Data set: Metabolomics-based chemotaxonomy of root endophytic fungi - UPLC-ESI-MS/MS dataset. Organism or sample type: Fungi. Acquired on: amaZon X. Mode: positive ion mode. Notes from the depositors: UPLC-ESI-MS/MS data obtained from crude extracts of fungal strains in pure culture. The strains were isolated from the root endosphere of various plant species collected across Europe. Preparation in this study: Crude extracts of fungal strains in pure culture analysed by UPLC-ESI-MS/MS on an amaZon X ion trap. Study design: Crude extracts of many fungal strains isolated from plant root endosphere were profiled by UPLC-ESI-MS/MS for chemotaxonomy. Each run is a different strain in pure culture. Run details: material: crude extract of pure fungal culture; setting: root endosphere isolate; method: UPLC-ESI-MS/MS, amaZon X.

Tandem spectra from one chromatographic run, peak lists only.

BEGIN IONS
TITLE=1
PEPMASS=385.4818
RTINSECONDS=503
368.2067 195
367.2304 999
366.2016 191
349.2843 182
271.1719 101
259.1503 84
255.1543 84
241.1550 93
239.1537 58
159.1268 54
END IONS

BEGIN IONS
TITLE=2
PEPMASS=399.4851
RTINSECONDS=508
382.2042 304
381.2107 999
363.1941 287
353.2065 211
345.2089 135
339.1828 85
335.1850 99
253.1701 102
241.1859 101
235.1006 71
END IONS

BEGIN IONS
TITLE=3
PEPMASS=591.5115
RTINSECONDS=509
574.2612 535
573.1436 286
562.9198 226
561.8795 401
394.1293 426
392.1347 999
391.1412 373
360.2345 340
233.1751 207
232.0878 318
END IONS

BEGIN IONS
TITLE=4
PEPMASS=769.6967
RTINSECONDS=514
752.4625 320
751.3869 999
733.3460 161
401.1367 104
385.2014 289
383.2276 182
369.2534 106
368.2274 124
367.2163 561
349.2177 155
END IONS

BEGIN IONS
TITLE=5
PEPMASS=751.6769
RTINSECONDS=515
734.4208 662
733.3671 999
715.4333 215
385.2652 178
367.2466 510
365.2920 202
351.3257 190
349.2233 213
241.1699 148
223.1324 143
END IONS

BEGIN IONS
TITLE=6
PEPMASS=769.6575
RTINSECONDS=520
752.4300 430
751.4013 999
734.3846 102
733.4525 189
385.2246 360
383.2224 209
369.2271 102
368.2598 169
367.2334 875
349.1714 131
END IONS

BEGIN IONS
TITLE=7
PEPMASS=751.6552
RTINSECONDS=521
734.4487 639
733.4225 999
715.3348 242
653.4625 108
383.1729 159
367.2486 587
365.1957 161
351.2370 191
349.2025 395
273.1143 103
END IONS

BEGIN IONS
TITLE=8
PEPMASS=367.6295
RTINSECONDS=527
350.2422 242
349.2101 999
331.1962 268
309.1830 296
295.1911 239
253.1407 290
241.1507 191
239.1402 225
225.1454 194
223.1420 238
END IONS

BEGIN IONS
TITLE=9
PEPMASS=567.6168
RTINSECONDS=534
551.2635 205
550.2509 636
549.2155 113
421.2340 75
336.2407 62
319.2605 248
318.2113 999
232.1444 237
215.1011 76
214.0982 211
END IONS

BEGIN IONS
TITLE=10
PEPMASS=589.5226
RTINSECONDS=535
573.2395 358
572.2481 999
545.2451 271
544.2847 639
462.2762 182
461.2896 680
443.3033 415
442.2855 145
421.2331 97
325.0900 104
END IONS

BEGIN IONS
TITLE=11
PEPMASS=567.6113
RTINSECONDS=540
552.2412 70
551.2393 216
550.2446 537
549.2742 98
421.2383 83
319.2380 251
318.2285 999
232.1180 210
215.0750 102
214.0757 171
END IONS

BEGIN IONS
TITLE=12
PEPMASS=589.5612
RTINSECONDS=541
573.2579 197
572.2368 999
545.1948 240
544.2720 648
462.2642 151
461.2816 630
443.2531 339
442.3140 143
330.1913 128
261.0176 127
END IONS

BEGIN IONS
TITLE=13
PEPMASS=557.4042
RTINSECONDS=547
541.0761 77
539.9955 352
539.0227 999
527.9994 45
526.9559 102
526.0221 385
524.9987 370
512.9988 79
485.2294 41
214.1124 153
END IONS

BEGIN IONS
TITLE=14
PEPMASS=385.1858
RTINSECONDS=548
368.2318 314
367.2362 999
365.2845 102
355.2236 121
349.2120 164
337.2222 80
259.1608 85
255.1656 136
241.1428 93
239.1685 104
END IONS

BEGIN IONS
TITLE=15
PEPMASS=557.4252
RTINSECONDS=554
540.9445 97
539.9968 367
539.0004 999
527.0164 163
526.0138 334
525.0059 339
523.9856 45
513.0756 72
286.9965 149
273.0791 84
END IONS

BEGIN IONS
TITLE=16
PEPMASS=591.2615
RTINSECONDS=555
574.2008 137
573.2909 95
573.0692 63
445.2620 183
360.2097 189
343.2197 249
342.2303 999
332.2382 72
232.1074 285
214.0796 70
END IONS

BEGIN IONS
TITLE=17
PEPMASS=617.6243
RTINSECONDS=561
601.2552 355
600.2622 999
599.3262 344
471.3036 220
386.2612 306
335.2588 192
317.2465 203
283.1161 141
261.2455 399
232.1288 297
END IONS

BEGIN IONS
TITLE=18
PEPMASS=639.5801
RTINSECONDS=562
624.2479 123
623.2524 329
622.2476 999
596.2859 156
595.2954 255
594.2787 668
512.2850 183
511.2818 582
494.2961 127
493.2964 399
END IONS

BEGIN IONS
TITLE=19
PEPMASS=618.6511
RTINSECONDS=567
603.2227 210
602.2173 661
601.2465 999
600.2939 346
599.2799 152
473.1932 128
388.2329 365
261.1968 570
232.0916 441
214.0603 215
END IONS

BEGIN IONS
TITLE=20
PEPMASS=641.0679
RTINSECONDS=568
625.2527 192
624.2496 999
623.2357 101
622.2438 228
596.2709 588
594.3134 133
529.2412 160
514.2780 167
513.2908 380
495.2909 366
END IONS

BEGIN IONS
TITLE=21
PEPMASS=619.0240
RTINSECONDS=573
603.2700 257
602.2329 789
601.2375 999
600.3214 568
489.3318 278
388.2329 312
275.2318 305
261.2831 340
232.1636 486
218.1062 246
END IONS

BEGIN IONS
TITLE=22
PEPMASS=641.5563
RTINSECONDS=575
625.2086 141
624.2548 999
598.2258 68
596.2786 47
542.2762 282
529.2440 104
214.1284 68
196.1210 61
END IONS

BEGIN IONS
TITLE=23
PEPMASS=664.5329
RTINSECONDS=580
648.2833 75
647.2631 382
646.2775 999
620.2557 47
607.2372 112
606.2246 222
553.1706 118
551.2604 72
549.2550 45
END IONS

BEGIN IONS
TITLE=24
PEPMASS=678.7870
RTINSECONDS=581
659.3003 66
578.2291 47
567.2394 999
566.1987 55
565.1979 193
467.2524 61
465.1676 61
354.1534 78
352.1348 82
336.1875 46
END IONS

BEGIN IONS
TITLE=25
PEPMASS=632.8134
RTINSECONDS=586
617.2737 248
616.3054 999
615.3473 784
614.2533 909
613.3497 330
598.2786 217
402.2747 895
275.2582 693
232.0975 960
214.0896 427
END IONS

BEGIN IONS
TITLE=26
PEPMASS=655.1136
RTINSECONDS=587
639.2647 251
638.2645 999
636.2774 309
611.2777 242
610.2890 727
528.3221 233
527.2859 739
511.2965 163
509.3120 389
407.1277 213
END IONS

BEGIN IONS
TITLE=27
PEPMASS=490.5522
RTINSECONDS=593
474.2410 58
473.2288 367
472.2657 999
456.3349 54
455.2874 297
454.2644 732
437.3079 48
436.2831 129
292.0657 45
END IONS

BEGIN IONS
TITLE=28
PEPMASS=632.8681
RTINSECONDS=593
617.2402 279
616.2820 999
615.2719 766
614.2414 826
613.2666 358
402.2945 394
275.2520 705
247.1116 419
232.1572 619
214.0509 289
END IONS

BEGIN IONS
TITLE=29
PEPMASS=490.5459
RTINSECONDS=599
474.2851 60
473.2629 289
472.2729 999
455.2664 161
454.2791 599
437.2720 55
436.2296 110
END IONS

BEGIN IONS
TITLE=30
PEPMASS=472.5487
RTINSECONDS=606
456.2638 138
455.2641 393
454.2722 999
342.1001 45
316.0826 102
274.1345 56
END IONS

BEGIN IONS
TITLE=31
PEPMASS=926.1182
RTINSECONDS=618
613.2067 287
612.2905 999
584.2806 63
499.2332 144
399.2080 56
END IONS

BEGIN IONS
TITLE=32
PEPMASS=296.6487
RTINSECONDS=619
278.1104 87
276.9907 510
254.2715 452
240.1818 999
167.1459 881
161.0847 279
125.0870 347
END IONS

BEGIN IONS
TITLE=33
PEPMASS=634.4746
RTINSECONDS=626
550.2509 155
549.2203 481
522.1985 302
521.2052 999
449.2369 143
421.2133 277
337.1361 85
336.1601 515
308.1408 226
218.1004 69
END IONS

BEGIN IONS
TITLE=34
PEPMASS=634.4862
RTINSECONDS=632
550.2074 55
549.2349 83
522.2082 299
521.2306 999
449.2429 86
421.1930 177
336.1336 192
309.1150 61
308.1345 310
218.1008 52
END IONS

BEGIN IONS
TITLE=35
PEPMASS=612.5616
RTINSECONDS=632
584.2222 270
500.2209 69
499.1979 280
427.2782 75
400.1621 68
399.2031 214
214.1470 386
197.1423 116
196.0887 999
186.0976 204
END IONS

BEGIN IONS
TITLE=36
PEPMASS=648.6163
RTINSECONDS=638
563.2543 136
549.2142 459
536.2035 369
535.2246 999
464.2280 208
463.2163 757
436.2366 184
435.2150 451
336.1438 342
322.1286 187
END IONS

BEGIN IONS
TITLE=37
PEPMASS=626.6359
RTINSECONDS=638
599.2786 122
598.2620 444
597.9316 128
513.2389 367
413.2179 403
215.1602 133
214.0913 663
210.1364 355
197.1359 160
196.1365 999
END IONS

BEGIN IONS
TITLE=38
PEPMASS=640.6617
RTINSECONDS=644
613.2330 53
612.2668 138
528.2004 86
527.2125 297
445.1231 60
427.2218 303
215.0957 58
214.1263 455
197.1272 101
196.1281 999
END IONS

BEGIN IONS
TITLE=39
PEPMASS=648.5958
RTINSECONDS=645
643.2745 65
642.2283 207
641.2886 400
640.2925 999
629.2171 68
463.2756 71
430.3237 87
351.2728 67
303.3085 78
200.0946 74
END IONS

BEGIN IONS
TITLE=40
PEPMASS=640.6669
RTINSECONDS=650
612.3040 145
528.2122 101
527.2423 322
445.1700 97
428.2374 68
427.2331 229
214.1229 476
197.1821 124
196.1351 999
186.1452 74
END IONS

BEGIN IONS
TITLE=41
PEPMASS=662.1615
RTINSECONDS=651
644.2996 192
643.3155 194
642.3158 130
550.2546 216
549.2438 999
449.2405 281
337.1846 177
336.1591 749
303.2871 137
232.1180 145
END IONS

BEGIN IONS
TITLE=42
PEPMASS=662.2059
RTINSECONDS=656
644.3112 40
550.2436 315
549.2553 999
450.2333 93
449.2127 252
354.1822 68
337.1500 133
336.1630 625
232.0681 42
218.1458 61
END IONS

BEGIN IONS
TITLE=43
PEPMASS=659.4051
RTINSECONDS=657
643.2913 65
642.2905 324
641.2954 999
640.3521 863
549.2727 40
336.0953 68
303.2653 42
232.1360 47
END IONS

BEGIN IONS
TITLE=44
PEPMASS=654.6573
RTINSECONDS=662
626.2791 259
542.2604 130
541.2738 442
441.2314 277
427.2538 113
228.1536 173
214.1389 619
210.1519 842
197.1682 136
196.1315 999
END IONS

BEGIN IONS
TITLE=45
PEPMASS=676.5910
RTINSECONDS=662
565.2513 85
564.2560 329
563.2483 999
550.2612 220
549.2544 512
463.2657 279
449.2636 153
350.1919 338
337.1533 122
336.1612 707
END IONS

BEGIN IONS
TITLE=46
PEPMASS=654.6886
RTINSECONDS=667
626.2908 215
541.2648 383
527.2906 233
441.2678 367
427.2672 171
228.1395 226
214.1168 523
211.1696 170
210.1430 999
196.1445 810
END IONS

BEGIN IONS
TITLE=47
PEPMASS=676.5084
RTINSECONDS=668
564.2158 289
563.2732 999
550.2565 170
549.2495 422
463.2354 284
449.2446 109
354.1338 104
350.1788 355
337.1795 133
336.1632 539
END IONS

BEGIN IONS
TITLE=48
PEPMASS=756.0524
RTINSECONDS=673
711.1445 522
655.1348 315
654.3619 999
515.1886 352
514.0271 263
512.9977 410
497.1299 782
495.1164 391
483.0767 532
481.1193 605
END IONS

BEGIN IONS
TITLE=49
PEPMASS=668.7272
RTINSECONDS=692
555.2175 64
542.2251 89
541.2129 253
455.2510 103
441.2747 168
228.1063 278
214.1317 188
211.1350 101
210.1154 999
196.1584 199
END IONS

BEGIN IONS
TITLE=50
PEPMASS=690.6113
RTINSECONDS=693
578.2400 193
577.2850 655
564.2318 320
563.2480 999
477.2197 131
463.1979 277
351.1797 146
350.1787 667
336.1263 336
232.1104 115
END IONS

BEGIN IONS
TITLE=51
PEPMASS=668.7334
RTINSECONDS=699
640.3391 118
542.2236 132
541.2538 276
455.2451 131
441.2524 262
228.1209 388
214.1025 155
211.2116 135
210.1530 999
196.1591 280
END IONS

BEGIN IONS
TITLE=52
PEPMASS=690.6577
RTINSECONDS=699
578.2546 236
577.2817 571
564.2439 326
563.2410 999
463.2331 219
351.1373 229
350.1751 745
337.1528 118
336.1448 374
232.1142 125
END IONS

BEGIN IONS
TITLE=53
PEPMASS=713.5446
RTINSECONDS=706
669.3026 404
668.3210 999
228.1714 40
210.1479 131
END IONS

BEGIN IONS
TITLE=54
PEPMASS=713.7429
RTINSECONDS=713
670.2655 80
669.2826 420
668.3309 999
640.3726 41
228.1199 43
210.1560 158
END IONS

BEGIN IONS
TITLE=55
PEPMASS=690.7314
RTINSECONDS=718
578.2311 183
577.2632 609
564.2559 366
563.2582 999
477.2930 133
463.2382 181
368.1777 133
351.1345 167
350.1559 583
336.1424 266
END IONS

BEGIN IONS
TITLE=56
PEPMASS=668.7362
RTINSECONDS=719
640.3792 166
542.2391 102
541.2476 226
441.2367 90
229.1195 59
228.0934 268
214.0952 126
211.1541 183
210.1224 999
196.1255 196
END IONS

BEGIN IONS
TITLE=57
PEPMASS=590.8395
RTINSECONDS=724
572.4581 132
492.3761 44
481.3967 61
480.3979 382
479.4153 999
478.4127 72
350.3553 48
312.3033 92
296.3283 162
294.2173 99
END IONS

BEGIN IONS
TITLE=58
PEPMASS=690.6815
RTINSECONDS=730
578.2490 218
577.2516 565
564.2627 425
563.2628 999
477.2441 107
463.2461 198
351.1695 127
350.1718 653
336.1983 311
232.1336 120
END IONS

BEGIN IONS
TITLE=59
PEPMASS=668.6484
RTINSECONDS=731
640.2413 72
555.2269 96
541.2648 216
455.2762 80
441.2461 154
228.1239 217
214.1683 186
211.0780 98
210.1495 999
196.1215 186
END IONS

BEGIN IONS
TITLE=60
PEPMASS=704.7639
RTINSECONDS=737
579.3127 74
578.2349 444
577.2609 999
478.2447 93
477.2758 179
368.1661 70
351.1899 224
350.1847 629
232.0977 90
END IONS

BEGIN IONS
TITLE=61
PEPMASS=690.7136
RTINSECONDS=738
683.3585 470
682.3721 915
578.2114 256
577.2550 639
564.2296 364
563.2749 999
477.2499 153
463.2613 268
350.1824 714
336.1442 301
END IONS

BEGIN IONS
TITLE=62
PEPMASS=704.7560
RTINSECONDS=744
579.2013 69
578.2596 392
577.2677 999
478.2249 75
477.2425 159
368.1504 96
351.1406 219
350.1779 611
232.1123 63
END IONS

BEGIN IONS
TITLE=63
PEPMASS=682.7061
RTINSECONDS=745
654.2784 87
556.2783 148
555.2413 305
456.2708 75
455.2553 214
328.1738 59
229.2330 50
228.1351 296
211.1154 130
210.1281 999
END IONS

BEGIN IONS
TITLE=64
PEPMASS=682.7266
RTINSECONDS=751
677.3073 65
654.3320 79
556.3062 107
555.2905 301
456.2746 44
455.2422 188
228.1456 376
211.1348 102
210.1442 999
200.1068 44
END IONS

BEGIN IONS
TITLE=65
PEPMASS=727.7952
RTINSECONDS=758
684.3276 49
683.2754 384
682.3356 999
555.3372 45
455.2762 45
228.1558 65
210.1322 146
END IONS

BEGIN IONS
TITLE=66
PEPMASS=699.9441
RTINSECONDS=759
684.3176 56
683.2869 384
682.3771 999
END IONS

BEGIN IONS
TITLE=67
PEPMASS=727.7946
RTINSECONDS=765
684.2863 75
683.3287 367
682.3496 999
228.1139 53
210.1808 198
END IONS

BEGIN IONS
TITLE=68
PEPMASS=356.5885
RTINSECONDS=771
339.3401 226
338.3266 999
297.3554 116
296.3540 553
END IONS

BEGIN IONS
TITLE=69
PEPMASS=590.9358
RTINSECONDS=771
572.5208 112
480.3915 241
479.4084 999
478.4421 71
351.3813 46
338.3006 67
312.2343 72
296.2989 62
294.2478 63
240.1388 44
END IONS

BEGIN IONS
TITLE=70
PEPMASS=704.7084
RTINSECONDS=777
579.3133 75
578.2577 387
577.2757 999
478.2731 79
477.2625 194
368.1788 89
351.1751 179
350.1690 718
250.1400 44
232.1296 100
END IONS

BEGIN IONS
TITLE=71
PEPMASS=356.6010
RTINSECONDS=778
339.3224 214
338.3069 999
297.3341 81
296.3393 431
END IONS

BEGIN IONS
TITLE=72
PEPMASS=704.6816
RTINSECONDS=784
579.2222 74
578.2615 447
577.2797 999
478.2449 92
477.2628 213
369.1884 50
368.2128 89
351.1667 237
350.1670 742
232.1232 101
END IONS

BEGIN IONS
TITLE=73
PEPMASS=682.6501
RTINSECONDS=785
678.2854 126
677.3229 398
676.3452 243
664.3557 98
654.3060 137
555.2710 393
455.2324 195
228.1299 423
211.1058 120
210.1381 999
END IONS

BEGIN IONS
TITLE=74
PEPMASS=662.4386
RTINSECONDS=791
551.2513 64
550.2523 316
549.2234 999
450.2105 76
449.2204 282
365.2512 61
364.2657 210
354.1948 109
337.1482 133
336.1693 588
END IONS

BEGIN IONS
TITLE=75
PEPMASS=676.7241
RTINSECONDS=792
565.2314 97
564.2593 419
563.2595 999
550.2368 155
549.2423 497
463.2346 280
449.2643 102
350.1684 309
337.1049 128
336.1489 609
END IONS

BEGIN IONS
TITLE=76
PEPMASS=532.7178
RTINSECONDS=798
516.4351 69
515.4291 398
514.4556 999
296.3051 217
END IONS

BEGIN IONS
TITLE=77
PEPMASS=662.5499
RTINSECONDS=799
551.2445 86
550.2240 302
549.2323 999
450.2517 85
449.2494 295
354.1509 47
337.1795 157
336.1677 539
218.1741 43
END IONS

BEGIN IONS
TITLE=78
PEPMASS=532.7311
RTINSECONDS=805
516.4327 114
515.4851 384
514.4827 999
296.2987 142
END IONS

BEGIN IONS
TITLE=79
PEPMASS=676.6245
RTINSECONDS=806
564.2635 347
563.2682 999
550.2296 92
549.2145 403
463.2238 250
449.2593 95
351.1899 91
350.1813 273
337.1540 110
336.1400 585
END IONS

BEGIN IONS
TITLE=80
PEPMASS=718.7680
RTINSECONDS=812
593.2544 88
592.2925 483
591.2704 999
491.2919 150
477.3031 79
365.2059 205
364.2238 505
351.2038 77
350.1907 223
232.1543 61
END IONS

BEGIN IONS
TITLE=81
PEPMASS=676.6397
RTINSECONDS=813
565.1869 101
564.2700 302
563.2225 999
550.2531 165
549.2333 410
463.2429 234
449.2241 107
350.1776 286
337.1765 188
336.1367 654
END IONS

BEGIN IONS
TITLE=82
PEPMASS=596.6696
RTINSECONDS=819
580.3403 145
579.4562 396
578.4091 999
577.3630 260
576.4738 80
552.2761 89
551.3569 104
339.3551 202
338.3775 582
296.3557 205
END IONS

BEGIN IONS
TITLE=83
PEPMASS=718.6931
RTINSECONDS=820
702.5297 479
701.4742 384
700.4393 204
699.4047 335
592.2700 369
591.2875 999
491.3148 163
365.2143 155
364.1944 520
350.1771 234
END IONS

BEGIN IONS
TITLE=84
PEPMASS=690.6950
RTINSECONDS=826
688.5334 180
578.2406 193
577.2329 580
564.2823 349
563.2524 999
477.2541 124
463.2430 287
351.1983 136
350.1816 607
336.1530 329
END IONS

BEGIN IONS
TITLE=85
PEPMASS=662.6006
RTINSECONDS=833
551.2361 77
550.2630 396
549.2419 999
450.2338 55
449.2200 250
354.1390 52
337.1365 121
336.1654 577
236.1288 41
218.1165 116
END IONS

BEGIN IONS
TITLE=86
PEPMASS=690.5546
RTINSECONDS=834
578.2961 189
577.2468 586
564.2405 381
563.2683 999
463.2589 358
394.3423 302
393.3528 995
351.2007 195
350.1771 622
336.1365 401
END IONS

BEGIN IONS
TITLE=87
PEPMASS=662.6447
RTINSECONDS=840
645.3831 205
550.2662 357
549.2343 999
450.2182 112
449.2182 312
365.3498 121
354.1325 82
337.1719 200
336.1667 699
218.0535 91
END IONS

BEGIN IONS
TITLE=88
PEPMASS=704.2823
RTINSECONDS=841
702.4280 206
657.3152 186
656.3408 388
655.3724 999
578.2742 222
577.2256 900
425.2736 413
408.3991 294
407.3544 527
350.1699 539
END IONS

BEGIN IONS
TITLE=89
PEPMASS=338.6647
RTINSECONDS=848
322.2815 212
321.3067 999
304.2849 212
303.3188 963
205.1973 77
177.2102 66
163.1727 110
149.1804 116
135.1687 102
123.1612 65
END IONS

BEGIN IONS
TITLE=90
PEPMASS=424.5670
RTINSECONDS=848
408.3507 66
407.3548 265
406.3471 999
351.3416 75
350.3909 63
296.3278 113
END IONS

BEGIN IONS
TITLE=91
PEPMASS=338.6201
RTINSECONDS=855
322.3231 237
321.3080 999
304.2846 247
303.2803 966
205.2302 76
191.1415 74
163.1178 95
149.1382 166
135.1375 175
123.1572 76
END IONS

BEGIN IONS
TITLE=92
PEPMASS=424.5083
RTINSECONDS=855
408.3407 82
407.3495 242
406.3494 999
405.3423 81
396.2753 56
366.3036 88
364.3379 239
352.4164 62
351.3489 122
296.2808 136
END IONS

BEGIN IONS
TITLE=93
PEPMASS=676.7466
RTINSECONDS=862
565.2007 141
564.2842 383
563.2509 999
550.2609 174
549.2402 499
463.2594 238
449.2094 134
350.1909 282
337.1526 121
336.1168 590
END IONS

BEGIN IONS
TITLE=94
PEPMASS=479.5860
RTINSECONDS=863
463.4716 132
462.4124 999
461.3909 790
460.3557 337
448.3013 161
407.2868 292
406.3103 571
324.2822 167
296.2760 161
197.0827 787
END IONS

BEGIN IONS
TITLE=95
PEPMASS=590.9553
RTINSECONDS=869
573.5605 187
572.5699 448
562.5842 61
339.3491 118
338.3268 559
313.3318 244
312.3117 999
310.3566 56
296.3411 209
294.2825 228
END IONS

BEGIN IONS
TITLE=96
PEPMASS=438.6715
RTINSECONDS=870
421.3140 70
420.3599 166
394.3326 67
393.2994 249
392.3147 964
322.2381 84
298.3540 64
297.3273 305
296.3116 999
140.1339 69
END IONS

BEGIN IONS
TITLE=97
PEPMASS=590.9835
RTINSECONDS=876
573.5598 212
572.6003 442
339.3220 100
338.3351 469
322.3950 79
313.3089 153
312.3054 999
297.3021 72
296.3180 183
294.2964 271
END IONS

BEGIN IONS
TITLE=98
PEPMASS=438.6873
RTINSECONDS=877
422.3707 283
421.3085 233
420.3339 744
410.3305 286
394.3253 121
392.3678 734
339.3814 219
338.3030 536
297.3392 147
296.3080 999
END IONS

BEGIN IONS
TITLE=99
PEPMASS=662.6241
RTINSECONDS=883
551.2158 60
550.2660 300
549.2638 999
450.2708 84
449.2414 225
354.1257 79
337.1406 128
336.1612 580
218.0965 74
END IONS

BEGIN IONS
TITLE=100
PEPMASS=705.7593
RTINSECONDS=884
703.4692 194
658.3946 506
657.4362 999
579.1962 139
578.2595 215
577.2677 404
544.4438 227
426.2607 263
425.2368 972
350.1937 221
END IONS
